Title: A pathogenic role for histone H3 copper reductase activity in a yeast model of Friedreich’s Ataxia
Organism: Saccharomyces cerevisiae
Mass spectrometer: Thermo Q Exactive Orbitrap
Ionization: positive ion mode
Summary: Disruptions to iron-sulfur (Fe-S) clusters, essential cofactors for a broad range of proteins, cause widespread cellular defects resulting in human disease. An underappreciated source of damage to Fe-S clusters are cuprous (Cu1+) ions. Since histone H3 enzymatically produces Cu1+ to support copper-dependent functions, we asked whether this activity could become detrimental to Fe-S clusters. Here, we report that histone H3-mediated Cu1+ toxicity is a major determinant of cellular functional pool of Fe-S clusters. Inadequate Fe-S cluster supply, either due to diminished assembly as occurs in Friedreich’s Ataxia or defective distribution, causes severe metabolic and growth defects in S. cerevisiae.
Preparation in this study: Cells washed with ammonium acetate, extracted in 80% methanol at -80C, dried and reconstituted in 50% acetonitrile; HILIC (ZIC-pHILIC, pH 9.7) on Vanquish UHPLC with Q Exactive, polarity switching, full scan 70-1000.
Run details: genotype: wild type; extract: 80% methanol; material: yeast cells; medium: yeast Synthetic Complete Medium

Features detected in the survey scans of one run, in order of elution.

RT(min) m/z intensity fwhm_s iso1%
8.63 249.0632 2.4e5 14 -
8.63 391.1926 1.7e5 12 -
8.63 519.1779 1.6e5 15 -
8.63 285.1271 1.4e5 17 -
8.63 375.1980 1.3e5 15 -
8.63 123.0779 9.5e4 17 -
8.68 173.0208 9.2e5 14 -
8.68 741.1252 5.8e5 17 -
8.68 275.1704 5.0e5 26 -
8.68 365.1120 4.2e5 17 -
8.68 472.0957 3.8e5 14 -
8.68 275.1344 3.1e5 14 -
8.68 342.2052 1.8e5 14 -
8.68 168.0766 1.4e5 26 -
8.73 146.0269 1.0e6 17 -
8.73 131.1356 7.4e5 14 -
8.73 302.0629 3.3e5 9 -
8.73 131.1041 3.3e5 11 -
8.73 422.1219 3.0e5 14 -
8.73 131.1379 2.9e5 14 -
8.73 632.1264 2.4e5 14 -
8.73 439.9745 2.1e5 11 -
8.73 172.1329 1.0e5 20 -
8.77 342.1390 1.1e6 14 -
8.77 265.1484 8.9e5 9 -
8.77 231.0974 7.5e5 17 -
8.77 422.0356 6.4e5 17 -
8.77 122.0656 6.0e5 14 -
8.77 300.1081 3.2e5 11 -
8.77 135.0917 2.9e5 20 -
8.77 97.0283 2.6e5 11 -
8.77 288.1188 2.6e5 14 -
8.77 915.1695 2.5e5 14 -
8.77 122.0547 2.2e5 31 -
8.77 752.0711 1.9e5 11 -
8.77 79.0218 9.1e4 17 -
8.82 262.1516 9.5e5 17 -
8.82 138.0549 5.7e5 17 -
8.82 266.0677 4.0e5 11 -
8.82 755.1408 3.9e5 14 -
8.82 202.1074 3.8e5 17 -
8.82 405.0084 2.2e5 11 -
8.87 265.1747 9.3e5 20 -
8.87 260.0524 7.5e5 14 -
8.87 171.0051 4.6e5 11 -
8.87 186.0759 4.2e5 23 -
8.87 249.2439 4.1e5 28 -
8.87 124.0393 2.8e5 23 -
8.87 122.0358 2.2e5 20 -
8.87 122.0576 2.0e5 32 -
8.87 145.0463 1.9e5 14 -
8.87 278.1357 1.7e5 20 -
8.87 98.9846 1.2e5 14 -
8.91 265.0753 1.4e6 32 -
8.91 265.0835 1.3e6 20 -
8.91 248.1245 9.0e5 14 -
8.91 234.1442 8.8e5 14 -
8.91 123.0684 7.2e5 29 -
8.91 81.0440 4.1e5 26 -
8.91 249.4944 3.4e5 35 -
8.91 122.1069 2.3e5 26 -
8.91 104.1188 1.7e5 12 -
8.91 144.0415 1.5e5 32 -
8.91 80.0481 1.3e5 34 -
8.96 265.1387 1.5e6 26 -
8.96 265.0798 1.4e6 23 -
8.96 276.1289 1.1e6 14 -
8.96 289.1614 7.5e5 14 -
8.96 261.1563 7.3e5 17 -
8.96 80.0492 2.7e5 20 -
8.96 148.0634 1.7e5 12 -
8.96 122.0879 1.6e5 32 -
8.96 144.0404 1.2e5 32 -
9.01 235.0918 1.3e6 20 14
9.01 266.1261 7.0e5 20 -
9.01 265.4557 6.4e5 17 -
9.01 164.1011 4.7e5 37 -
9.01 81.0445 4.7e5 26 -
9.01 202.1309 3.8e5 12 -
9.01 113.0296 3.4e5 29 -
9.01 266.0715 3.0e5 21 -
9.01 267.1539 2.6e5 21 -
9.01 191.0665 2.0e5 14 -
9.01 250.0860 1.7e5 38 -
9.01 175.0899 1.3e5 191 -
9.01 74.0607 1.2e5 109 -
9.06 122.0667 8.8e5 20 -
9.06 142.0263 6.8e5 15 -
9.06 349.0537 5.9e5 15 -
9.06 239.0423 3.4e5 15 -
9.06 264.7639 3.0e5 14 -
9.06 122.0557 3.0e5 21 -
9.06 126.0372 2.5e5 35 -
9.06 338.1744 2.4e5 12 -
9.06 144.0284 1.8e5 32 -
9.06 113.0711 9.9e4 50 -
9.10 268.1033 1.3e6 26 26
9.10 265.1507 1.1e6 18 -
9.10 219.1337 7.1e5 15 -
9.10 410.2125 3.3e5 12 -
